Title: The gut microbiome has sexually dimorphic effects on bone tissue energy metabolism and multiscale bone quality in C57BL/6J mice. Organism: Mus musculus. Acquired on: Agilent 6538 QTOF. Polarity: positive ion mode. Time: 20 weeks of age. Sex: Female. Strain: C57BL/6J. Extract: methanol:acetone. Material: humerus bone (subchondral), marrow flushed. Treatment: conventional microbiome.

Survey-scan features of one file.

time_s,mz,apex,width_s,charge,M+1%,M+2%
15,102.232,1.3e3,11,-,-,-
15,102.278,1.1e3,19,-,-,-
16,295.147,3.7e3,40,-,-,-
16,298.965,3.5e3,31,-,-,-
16,319.145,3.2e3,39,-,-,-
16,151.126,3.2e3,42,-,-,-
16,103.998,2.3e3,41,-,-,-
16,284.326,2.2e3,34,-,-,-
16,227.950,1.9e3,28,-,-,-
16,274.058,1.6e3,16,-,-,-
16,389.250,1.6e3,8,-,-,-
16,282.277,1.5e3,35,-,-,-
16,317.116,1.5e3,11,-,-,-
16,268.257,1.2e3,13,-,-,-
18,255.054,4.1e3,37,-,-,-
18,252.965,2.0e3,39,-,-,-
18,230.979,1.3e3,29,-,-,-
18,333.150,1.2e3,10,-,-,-
19,135.102,2.9e3,31,-,-,-
19,298.022,2.7e3,37,-,-,-
19,198.125,2.6e3,42,-,-,-
19,104.958,2.6e3,25,-,-,-
19,165.009,1.5e3,29,-,-,-
21,256.957,3.2e3,38,-,-,-
21,107.070,2.7e3,40,-,-,-
21,289.119,2.5e3,41,-,-,-
21,838.824,2.0e3,12,-,-,-
21,146.999,1.6e3,33,-,-,-
22,148.110,9.3e3,40,-,-,-
22,190.039,3.1e3,18,-,-,-
22,164.139,3.1e3,40,-,-,-
22,203.026,1.7e3,18,-,-,-
22,133.956,1.6e3,17,-,-,-
23,498.899,4.8e3,11,-,-,-
23,134.016,4.1e3,39,-,-,-
23,176.141,3.8e3,41,-,-,-
23,162.012,2.8e3,39,-,-,-
23,160.031,2.5e3,39,-,-,-
23,269.991,2.4e3,37,-,-,-
23,152.115,2.1e3,20,-,-,-
23,447.283,1.4e3,15,-,-,-
25,121.086,6.1e3,40,-,-,-
25,176.025,1.9e3,16,-,-,-
25,608.875,9.4e2,7,-,-,-
26,213.007,2.6e3,37,-,-,-
26,216.918,2.1e3,35,-,-,-
26,317.116,1.7e3,22,-,-,-
27,215.119,1.7e3,7,-,-,-
29,118.120,5.2e3,40,-,-,-
29,315.187,2.6e3,39,-,-,-
29,198.993,1.7e3,22,-,-,-
29,102.208,1.0e3,14,-,-,-
30,108.077,9.6e3,40,-,-,-
30,191.024,1.9e3,30,-,-,-
30,289.155,1.8e3,29,-,-,-
30,838.834,1.6e3,11,-,-,-
30,296.091,1.6e3,15,-,-,-
30,241.039,1.6e3,31,-,-,-
30,273.160,1.6e3,19,-,-,-
31,175.030,4.8e3,39,-,-,-
31,231.058,4.0e3,34,-,-,-
31,130.155,3.6e3,41,-,-,-
31,190.044,2.6e3,19,-,-,-
31,312.033,1.6e3,19,-,-,-
33,217.103,7.3e3,41,-,-,-
33,498.891,4.7e3,16,-,-,-
33,123.135,3.3e3,42,-,-,-
33,389.243,2.0e3,34,-,-,-
33,123.154,1.8e3,41,-,-,-
33,651.855,1.6e3,20,-,-,-
34,295.087,5.9e3,40,-,-,-
34,203.026,1.9e3,15,-,-,-
35,214.136,7.4e3,39,-,-,-
35,288.150,2.7e3,37,-,-,-
35,192.155,2.4e3,42,-,-,-
35,146.978,2.3e3,40,-,-,-
35,974.799,1.1e3,15,-,-,-
37,355.148,2.0e3,8,-,-,-
37,262.129,1.5e3,26,-,-,-
37,231.090,1.2e3,16,-,-,-
37,102.232,8.8e2,12,-,-,-
38,226.152,7.0e3,42,-,-,-
38,217.097,6.4e3,8,-,-,-
38,126.973,2.4e3,39,-,-,-
38,133.980,2.3e3,29,-,-,-
38,113.105,1.9e3,23,-,-,-
38,369.258,1.7e3,23,-,-,-
38,152.115,1.2e3,8,-,-,-
40,184.977,7.3e3,39,-,-,-
40,188.026,3.9e3,39,-,-,-
40,104.958,2.4e3,11,-,-,-
40,245.095,2.2e3,40,-,-,-
40,189.010,1.7e3,35,-,-,-
40,349.176,1.6e3,30,-,-,-
40,267.113,1.5e3,10,-,-,-
40,329.100,9.6e2,10,-,-,-
41,298.971,2.9e3,11,-,-,-
41,204.058,2.7e3,37,-,-,-
41,217.041,2.4e3,39,-,-,-
41,343.216,2.2e3,37,-,-,-
41,226.210,1.7e3,11,-,-,-
41,437.190,1.4e3,15,-,-,-
41,355.279,1.2e3,10,-,-,-
42,190.039,2.4e3,14,-,-,-
42,838.824,1.4e3,5,-,-,-
42,320.949,1.2e3,15,-,-,-
42,288.074,1.1e3,8,-,-,-
42,296.289,1.0e3,10,-,-,-
44,162.996,8.9e3,39,-,-,-
44,274.058,1.9e3,12,-,-,-
44,133.956,1.8e3,5,-,-,-
44,323.039,1.5e3,38,-,-,-
45,178.154,1.0e3,10,-,-,-
49,708.504,1.8e3,5,-,-,-
50,666.364,4.0e3,5,-,-,-
50,553.251,3.4e3,5,-,-,-
50,694.393,3.4e3,5,-,-,-
52,682.358,7.4e3,5,-,-,-
53,419.179,6.2e3,4,-,-,-
53,623.369,5.7e3,5,-,-,-
53,442.252,4.5e3,5,-,-,-
53,550.620,4.5e3,5,-,-,-
53,633.429,1.5e3,4,-,-,-
55,383.215,8.5e3,4,-,-,-
55,637.383,7.0e3,5,-,-,-
55,361.229,6.3e3,5,-,-,-
55,593.356,4.5e3,7,-,-,-
100,820.592,9.2e3,23,-,-,-
102,493.306,8.4e3,14,-,-,-
104,792.562,9.5e3,15,-,-,-
104,825.451,7.0e3,5,-,-,-
108,430.259,8.5e3,15,-,-,-
110,905.510,6.2e3,5,-,-,-
112,668.592,9.6e3,15,-,-,-
113,671.608,8.9e3,7,-,-,-
115,672.618,9.3e3,11,-,-,-
116,133.084,9.9e3,7,-,-,-
117,399.006,9.3e3,7,-,-,-
117,385.137,8.4e3,11,-,-,-
117,240.149,7.4e3,8,-,-,-
119,463.049,9.6e3,19,-,-,-
119,806.635,7.8e3,7,-,-,-
119,836.584,6.4e3,8,-,-,-
120,371.011,8.6e3,10,-,-,-
120,392.999,8.2e3,5,-,-,-
123,264.075,9.7e3,15,-,-,-
123,262.225,8.0e3,8,-,-,-
124,286.971,9.0e3,14,-,-,-
125,124.163,7.6e3,11,-,-,-
128,303.959,9.6e3,16,-,-,-
128,139.104,7.4e3,33,-,-,-
129,344.254,8.7e3,8,-,-,-
129,523.262,7.5e3,11,-,-,-
129,374.012,6.5e3,7,-,-,-
131,850.663,7.0e3,5,-,-,-
131,136.110,7.0e3,19,-,-,-
131,758.464,6.3e3,7,-,-,-
132,123.154,9.4e3,14,-,-,-
132,108.077,8.3e3,45,-,-,-
132,597.302,8.1e3,12,-,-,-
132,388.935,7.5e3,14,-,-,-
132,458.987,7.5e3,7,-,-,-
134,305.397,9.6e3,12,-,-,-
134,277.917,8.8e3,14,-,-,-
134,560.497,8.5e3,26,-,-,-
134,628.336,7.1e3,18,-,-,-
134,913.618,6.3e3,5,-,-,-
135,104.147,9.9e3,30,-,-,-
135,672.618,9.5e3,26,-,-,-
138,529.294,8.0e3,11,-,-,-
138,284.179,7.7e3,15,-,-,-
138,671.608,6.9e3,18,-,-,-
139,194.073,9.4e3,14,-,-,-
143,175.952,9.5e3,19,-,-,-
143,413.891,8.8e3,12,-,-,-
144,373.259,9.7e3,11,-,-,-
144,947.578,8.8e3,11,-,-,-
144,345.902,8.6e3,16,-,-,-
144,328.917,7.2e3,8,-,-,-
144,702.831,6.5e3,8,-,-,-
144,634.839,6.2e3,8,-,-,-
146,464.885,9.8e3,15,-,-,-
146,481.879,8.3e3,12,-,-,-
146,396.904,7.5e3,12,-,-,-
146,522.586,6.8e3,14,-,-,-
147,600.860,7.4e3,10,-,-,-
147,617.850,7.0e3,10,-,-,-
147,522.594,7.0e3,10,-,-,-
149,228.118,9.9e3,18,-,-,-
149,349.573,9.0e3,10,-,-,-
149,551.305,8.1e3,8,-,-,-
149,532.877,8.1e3,11,-,-,-
149,349.820,5.4e3,8,-,-,-
151,447.901,9.1e3,15,-,-,-
151,270.975,7.9e3,18,-,-,-
151,379.913,7.5e3,11,-,-,-
153,344.254,5.8e3,12,-,-,-
154,515.882,7.0e3,7,-,-,-
155,532.355,7.4e3,5,-,-,-
157,430.908,9.8e3,15,-,-,-
157,370.951,8.8e3,10,-,-,-
159,393.902,6.6e3,7,-,-,-
161,973.618,8.4e3,20,-,-,-
162,461.188,9.8e3,11,-,-,-
162,890.545,7.1e3,7,-,-,-
164,473.813,9.8e3,12,-,-,-
164,371.011,7.3e3,5,-,-,-
164,576.376,6.3e3,8,-,-,-
165,449.021,7.6e3,8,-,-,-
166,342.334,8.2e3,10,-,-,-
169,554.364,8.7e3,7,-,-,-
170,438.027,6.1e3,11,-,-,-
173,522.205,1.0e4,7,-,-,-
174,218.962,8.9e3,12,-,-,-
174,437.831,8.5e3,12,-,-,-
179,147.087,6.0e3,7,-,-,-
183,627.308,8.6e3,18,-,-,-
183,576.376,8.6e3,7,-,-,-
184,501.294,8.0e3,5,-,-,-
184,977.594,7.9e3,7,-,-,-
184,562.360,6.5e3,8,-,-,-
185,169.032,7.4e3,15,-,-,-
187,226.158,9.6e3,14,-,-,-
187,617.227,6.8e3,11,-,-,-
188,104.990,9.2e3,20,-,-,-
188,302.965,8.7e3,20,-,-,-
188,146.018,7.6e3,14,-,-,-
189,482.452,7.8e3,10,-,-,-
189,482.009,7.8e3,8,-,-,-
192,342.070,9.8e3,18,-,-,-
194,135.001,7.3e3,20,-,-,-
195,521.252,6.9e3,8,-,-,-
196,243.936,7.8e3,15,-,-,-
198,606.389,6.7e3,8,-,-,-
198,300.283,6.3e3,8,-,-,-
198,581.321,6.1e3,5,-,-,-
199,584.377,7.8e3,7,-,-,-
199,671.337,5.9e3,12,-,-,-
200,566.880,9.1e3,10,-,-,-
200,242.922,8.6e3,11,-,-,-
200,661.256,7.3e3,7,-,-,-
200,608.866,7.0e3,8,-,-,-
200,540.878,6.6e3,8,-,-,-
202,200.950,9.3e3,10,-,-,-
202,547.263,9.0e3,7,-,-,-
202,525.899,7.3e3,8,-,-,-
203,525.803,9.1e3,8,-,-,-
203,620.402,6.1e3,15,-,-,-
204,164.139,7.4e3,7,-,-,-
204,140.103,6.0e3,10,-,-,-
207,198.860,9.5e3,8,-,-,-
207,616.588,8.0e3,5,-,-,-
207,782.432,7.2e3,11,-,-,-
207,558.630,7.2e3,5,-,-,-
207,138.904,6.8e3,8,-,-,-
207,430.692,6.7e3,8,-,-,-
207,372.735,6.5e3,5,-,-,-
207,556.634,6.0e3,5,-,-,-
207,614.595,5.5e3,5,-,-,-
207,490.645,4.8e3,10,-,-,-
207,314.773,4.8e3,5,-,-,-
207,606.560,4.1e3,11,-,-,-
208,432.686,5.6e3,8,-,-,-
210,798.409,5.7e3,8,-,-,-
210,574.607,5.1e3,10,-,-,-
210,808.434,5.1e3,11,-,-,-
210,632.563,5.0e3,10,-,-,-
210,516.649,4.8e3,5,-,-,-
210,796.405,4.5e3,10,-,-,-
210,800.405,4.4e3,5,-,-,-
210,572.608,4.2e3,5,-,-,-
210,622.535,3.1e3,11,-,-,-
211,121.086,8.7e3,16,-,-,-
211,272.793,7.6e3,14,-,-,-
211,274.790,5.1e3,8,-,-,-
211,398.735,5.0e3,8,-,-,-
211,448.660,4.8e3,12,-,-,-
211,446.665,4.7e3,11,-,-,-
211,806.438,4.6e3,11,-,-,-
211,388.708,4.6e3,5,-,-,-
211,514.651,4.6e3,5,-,-,-
211,624.533,3.3e3,11,-,-,-
213,116.106,9.8e3,12,-,-,-
213,175.150,8.5e3,11,-,-,-
213,137.110,7.9e3,23,-,-,-
213,270.792,7.5e3,11,-,-,-
213,117.101,6.6e3,8,-,-,-
213,814.378,5.6e3,11,-,-,-
213,107.070,5.2e3,8,-,-,-
213,648.538,4.8e3,10,-,-,-
213,708.495,4.1e3,8,-,-,-
214,122.141,8.9e3,14,-,-,-
214,262.196,6.3e3,7,-,-,-
214,222.864,5.6e3,18,-,-,-
214,830.355,5.1e3,10,-,-,-
214,812.384,4.9e3,10,-,-,-
214,406.677,4.7e3,7,-,-,-
214,506.619,4.6e3,7,-,-,-
214,706.497,4.0e3,7,-,-,-
214,464.637,3.7e3,11,-,-,-
214,590.581,3.5e3,8,-,-,-
214,842.380,3.5e3,7,-,-,-
215,288.765,8.1e3,16,-,-,-
215,146.115,5.5e3,15,-,-,-
215,290.760,5.4e3,12,-,-,-
215,828.362,4.5e3,8,-,-,-
215,832.350,4.4e3,7,-,-,-
215,430.685,4.1e3,12,-,-,-
215,664.516,3.9e3,12,-,-,-
215,606.551,3.6e3,7,-,-,-
215,780.430,3.6e3,7,-,-,-
215,724.469,3.1e3,8,-,-,-
215,764.452,3.1e3,11,-,-,-
217,286.765,6.6e3,14,-,-,-
217,404.681,4.9e3,8,-,-,-
217,846.333,4.5e3,7,-,-,-
217,844.333,3.9e3,5,-,-,-
217,740.441,3.8e3,7,-,-,-
217,738.446,3.4e3,7,-,-,-
218,302.741,5.3e3,11,-,-,-
218,306.736,5.1e3,8,-,-,-
218,422.653,3.7e3,8,-,-,-
219,627.265,8.8e3,11,-,-,-
219,572.325,8.2e3,22,-,-,-
219,304.735,7.7e3,12,-,-,-
219,381.073,6.2e3,10,-,-,-
219,566.325,5.3e3,7,-,-,-
219,170.850,4.2e3,10,-,-,-
219,246.780,3.8e3,11,-,-,-
219,240.834,3.2e3,10,-,-,-
221,254.810,5.4e3,20,-,-,-
221,629.261,3.8e3,7,-,-,-
221,420.654,3.3e3,10,-,-,-
225,245.176,6.5e3,10,-,-,-
225,105.311,3.5e3,11,-,-,-
226,104.694,1.0e4,16,-,-,-
226,104.748,8.8e3,11,-,-,-
226,104.890,5.7e3,11,-,-,-
228,105.179,9.3e3,19,-,-,-
228,104.936,4.5e3,11,-,-,-
229,104.723,9.1e3,20,-,-,-
229,104.826,6.0e3,11,-,-,-
229,340.002,3.9e3,7,-,-,-
230,1169.667,5.4e3,8,-,-,-
230,324.028,3.9e3,12,-,-,-
232,596.325,9.1e3,11,-,-,-
232,602.328,9.0e3,8,2,52,-
232,588.343,8.5e3,10,-,-,-
232,1165.694,7.2e3,11,1,58,-
232,103.036,4.7e3,15,-,-,-
234,184.089,9.3e3,15,-,-,-
234,671.292,8.3e3,8,-,-,-
234,697.292,6.7e3,8,-,-,-
234,687.263,6.0e3,8,-,-,-
234,250.075,4.7e3,8,-,-,-
234,232.149,3.9e3,8,-,-,-
236,248.866,7.9e3,14,-,-,-
236,229.149,7.0e3,25,-,-,-
236,257.979,4.9e3,11,-,-,-
237,212.140,5.9e3,19,-,-,-
237,238.836,4.2e3,27,-,-,-
238,122.923,6.7e3,14,-,-,-
238,216.918,6.1e3,10,-,-,-
238,264.839,5.7e3,10,-,-,-
238,626.333,5.4e3,5,-,-,-
238,234.891,4.4e3,10,-,-,-
240,152.115,4.2e3,23,-,-,-
241,624.341,9.1e3,10,2,63,-
241,610.352,9.1e3,10,-,-,-
245,137.106,9.5e3,18,-,-,-
245,192.121,8.4e3,18,-,-,-
245,751.955,7.6e3,7,-,-,-
245,350.926,7.5e3,8,-,-,-
245,898.952,7.3e3,5,-,-,-
245,553.881,6.6e3,22,-,-,-
245,700.878,5.6e3,10,-,-,-
247,936.902,8.7e3,5,-,-,-
247,545.019,8.6e3,5,-,-,-
247,628.938,8.4e3,7,-,-,-
247,604.959,8.2e3,7,-,-,-
247,114.065,7.9e3,10,-,-,-
247,497.921,7.7e3,18,-,-,-
247,876.970,7.6e3,5,-,-,-
247,244.089,7.2e3,22,-,-,-
247,364.901,6.4e3,7,-,-,-
247,588.985,6.1e3,5,-,-,-
247,904.958,5.4e3,5,-,-,-
248,537.906,8.9e3,25,-,-,-
249,509.150,8.1e3,25,-,-,-
249,406.881,6.2e3,16,-,-,-
249,539.900,5.8e3,20,-,-,-
251,374.934,7.8e3,26,-,-,-
253,632.370,8.8e3,5,2,61,-
253,392.909,5.6e3,12,-,-,-
253,123.135,4.5e3,53,-,-,-
253,713.326,4.4e3,5,-,-,-
256,283.049,5.1e3,18,-,-,-
256,104.655,4.0e3,10,-,-,-
259,413.063,8.3e3,27,-,-,-
259,757.966,6.7e3,7,-,-,-
